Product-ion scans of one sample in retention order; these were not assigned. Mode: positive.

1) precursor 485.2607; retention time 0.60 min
MZ,Intensity
71.0616,26
99.0909,1
101.0599,2
124.9951,1
217.1474,1
218.1521,1
275.1873,1
283.1656,2
283.1829,1
284.1888,3
353.1765,1
384.3305,1
425.1215,1
425.3347,1
450.2797,1
450.3755,2
468.3184,2
468.3493,4
485.2666,100

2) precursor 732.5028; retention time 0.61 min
MZ,Intensity
318.3010,100
453.1645,12
454.1704,16
732.5073,10

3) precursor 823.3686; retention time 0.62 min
MZ,Intensity
408.2102,1
409.1627,29
409.2208,1
437.1945,100
453.1709,17
454.1697,3
481.1844,1
823.3723,46

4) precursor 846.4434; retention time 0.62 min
MZ,Intensity
119.0855,12
135.0798,4
281.1390,8
295.1177,2
397.2013,2
413.8915,1
415.2122,100
432.2385,51
846.4448,23

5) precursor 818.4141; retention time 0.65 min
MZ,Intensity
119.0857,10
135.0808,3
267.1236,1
281.1388,5
295.1183,1
331.1322,1
387.1845,29
397.2036,1
404.2084,14
415.2119,100
432.2389,60
453.1712,1
801.4059,2
818.4193,53

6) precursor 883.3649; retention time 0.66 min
MZ,Intensity
437.1925,1
453.1691,100
454.1733,1
455.1742,1
469.1635,24
883.3674,27

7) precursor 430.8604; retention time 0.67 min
MZ,Intensity
69.0364,1
105.0712,4
107.0819,2
111.0429,2
119.0848,2
129.0544,3
133.0643,100
151.0733,4
263.1275,1
279.1255,17
297.1334,87
371.1082,2
396.1958,1
413.1797,1
413.1949,3
413.2184,2
414.1991,2
415.2093,5

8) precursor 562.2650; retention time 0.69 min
MZ,Intensity
84.0465,2
85.0872,1
102.0547,2
119.0849,23
130.0472,7
130.0847,4
131.0884,2
133.0647,2
135.0774,5
146.1632,3
147.0745,4
147.1111,14
147.1680,2
148.0604,31
148.1145,4
281.1380,6
295.1145,2
397.1992,2
415.2122,60
437.1916,2
487.1668,1
562.2664,100

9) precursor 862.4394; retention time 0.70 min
MZ,Intensity
119.0842,7
133.0651,3
135.0793,2
279.1187,1
281.1389,4
297.1330,19
397.2016,2
413.1942,1
415.2100,100
416.2200,1
431.2066,29
432.2420,43
448.2347,18
453.1642,1
454.1617,1
862.4363,37

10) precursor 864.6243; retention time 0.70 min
MZ,Intensity
119.0848,20
281.1347,12
297.1330,32
298.1390,19
299.1411,17
415.2148,100
416.2185,96
417.2223,80
431.1960,17
432.2119,15
432.2343,72
433.2081,15
433.2343,60
434.2502,26
449.2344,12
450.1693,15
450.2496,57
450.3281,16
453.1692,62
591.5262,11
783.4177,13
847.5680,17

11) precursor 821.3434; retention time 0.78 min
MZ,Intensity
407.1371,11
437.1961,3
453.1682,100
821.3495,20

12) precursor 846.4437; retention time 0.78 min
MZ,Intensity
119.0856,9
135.0799,3
281.1393,7
295.1175,2
397.2032,2
415.2123,100
432.2396,30
846.4459,18

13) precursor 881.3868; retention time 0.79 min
MZ,Intensity
437.1986,1
453.1685,30
467.1841,100
513.1818,1
881.3852,29

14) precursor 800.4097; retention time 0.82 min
MZ,Intensity
119.0856,8
135.0800,3
281.1399,5
295.1155,1
313.1204,11
369.1826,49
386.2087,24
386.3272,1
414.2215,1
415.1682,2
415.2122,100
432.2457,28
438.2006,1
453.1718,2
454.1561,1
783.3774,1
800.4202,38

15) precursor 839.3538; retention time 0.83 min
MZ,Intensity
424.1597,1
425.1469,47
453.1681,100
454.1746,3
455.1696,4

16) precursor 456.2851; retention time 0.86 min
MZ,Intensity
59.0620,20
60.0652,3
88.1124,100
397.2051,4
421.3215,3
439.3183,5
439.3373,4

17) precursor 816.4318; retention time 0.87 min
MZ,Intensity
119.0851,6
133.0639,10
147.0683,1
251.1276,43
281.1390,8
295.1173,2
367.1844,3
385.2002,46
401.2005,2
402.1643,2
402.2277,35
415.2131,100
419.1828,2
432.2444,34
437.2066,3
453.1707,2
626.3340,1
630.5385,1
631.5738,4
631.6057,1
756.2227,2
816.4365,49

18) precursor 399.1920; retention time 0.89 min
MZ,Intensity
83.0502,3
119.0843,10
129.0716,2
133.0642,1
175.0143,4
220.1217,1
227.0477,9
235.1503,4
250.0925,1
256.9665,2
283.1055,5
287.0696,17
298.0932,1
299.1660,2
301.1468,1
317.1150,11
338.9689,3
342.0392,1
343.1310,100
381.2642,1
382.2994,3
399.1966,96

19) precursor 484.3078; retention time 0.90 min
MZ,Intensity
71.0883,1
88.0783,1
88.1119,32
89.0605,1
117.0917,1
133.0837,1
157.1598,1
177.1154,1
201.1869,1
221.1335,1
245.2111,2
283.1727,2
383.3286,1
391.3098,3
407.3124,1
409.3052,1
416.2208,1
449.3305,1
467.3616,13
482.7694,1
484.3073,100

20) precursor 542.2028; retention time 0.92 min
MZ,Intensity
184.0728,2
230.2450,2
327.2010,2
337.0239,3
413.0563,15
469.1183,69
525.1807,100
525.4052,2
542.2095,35

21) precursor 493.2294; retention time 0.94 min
MZ,Intensity
59.0633,59
88.1133,68
89.1125,31
97.0769,51
184.0750,36
219.1734,100
220.2093,21
260.9902,17
335.1281,32
351.1291,49
364.1668,37
369.1758,22
392.1549,17
392.1674,14
393.0876,30
411.2014,24
420.2085,26
433.1250,21
433.1487,37
449.1407,23
476.2640,20
476.3038,28

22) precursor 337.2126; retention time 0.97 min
MZ,Intensity
59.0620,60
105.0750,1
119.0799,1
119.0851,2
133.0625,6
142.0807,2
159.1151,2
161.0964,1
175.1105,1
187.1148,7
201.0349,1
216.9400,1
221.1109,1
221.1263,2
222.1190,2
236.1304,2
254.9177,1
255.0541,2
277.1313,3
279.0914,9
295.2132,2
337.2152,100

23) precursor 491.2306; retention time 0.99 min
MZ,Intensity
59.0615,14
119.0787,1
145.0478,1
184.0702,1
266.1157,1
315.1919,1
339.1721,1
340.1905,1
388.1915,1
409.1569,1
409.1868,1
431.1176,3
431.1673,1
438.3436,1
456.2327,2
456.2529,2
456.3225,3
473.3430,1
491.2322,100

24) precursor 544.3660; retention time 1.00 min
MZ,Intensity
88.1121,15
130.1010,1
146.1629,1
149.0721,2
230.2486,1
338.0267,1
415.0555,1
424.1649,1
457.2788,2
470.1080,1
470.1255,2
471.1224,8
488.0960,2
491.0566,1
527.1870,9
527.2429,2
527.2714,1
527.3660,1
527.3925,3
527.4161,1
536.4365,1
544.3677,100

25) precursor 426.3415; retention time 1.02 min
MZ,Intensity
59.0626,11
71.0891,4
88.1124,32
89.0627,11
119.0841,28
133.0854,29
135.0823,1
149.0240,10
150.1328,3
171.1741,5
177.1050,4
177.1239,4
215.1929,5
283.1766,24
285.2326,4
391.3095,8
409.1784,4
409.1940,4
409.2108,24
409.3170,100

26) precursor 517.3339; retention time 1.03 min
MZ,Intensity
59.0605,31
119.0841,20
134.0663,12
135.0798,12
163.1111,47
219.1759,100
282.1197,27
312.2483,19
312.2720,28
388.1518,94
397.1283,64
416.1987,11
416.2201,65
435.1608,66
444.2378,22
457.1664,34
458.2420,68

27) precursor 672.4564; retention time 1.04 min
MZ,Intensity
177.1117,1
197.1874,1
274.2734,100
275.2813,2
276.2775,4
304.2826,2
360.1894,2
369.1682,1
543.1839,2
592.3996,3
599.2116,1
599.2490,10
655.3167,33
672.4647,14

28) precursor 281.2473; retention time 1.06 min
MZ,Intensity
57.0744,4
58.0746,2
65.0412,2
81.0725,2
119.0845,2
121.0285,6
122.0324,4
123.0346,4
133.0651,2
133.1028,2
135.0788,3
147.1135,2
149.0229,55
150.0268,83
151.0273,100
205.0844,5
206.0893,6
207.0916,22
235.2491,2
263.2072,2
263.2343,3
281.2482,15

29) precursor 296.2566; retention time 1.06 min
MZ,Intensity
57.0722,2
121.0290,3
149.0233,100
205.0866,16
279.1593,21
296.2570,33

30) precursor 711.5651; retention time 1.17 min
MZ,Intensity
142.1593,1
172.1727,2
184.0739,1
313.2397,4
313.3213,100
711.5607,18

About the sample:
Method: positive mode QTOF
Run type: pooled QC
Dataset: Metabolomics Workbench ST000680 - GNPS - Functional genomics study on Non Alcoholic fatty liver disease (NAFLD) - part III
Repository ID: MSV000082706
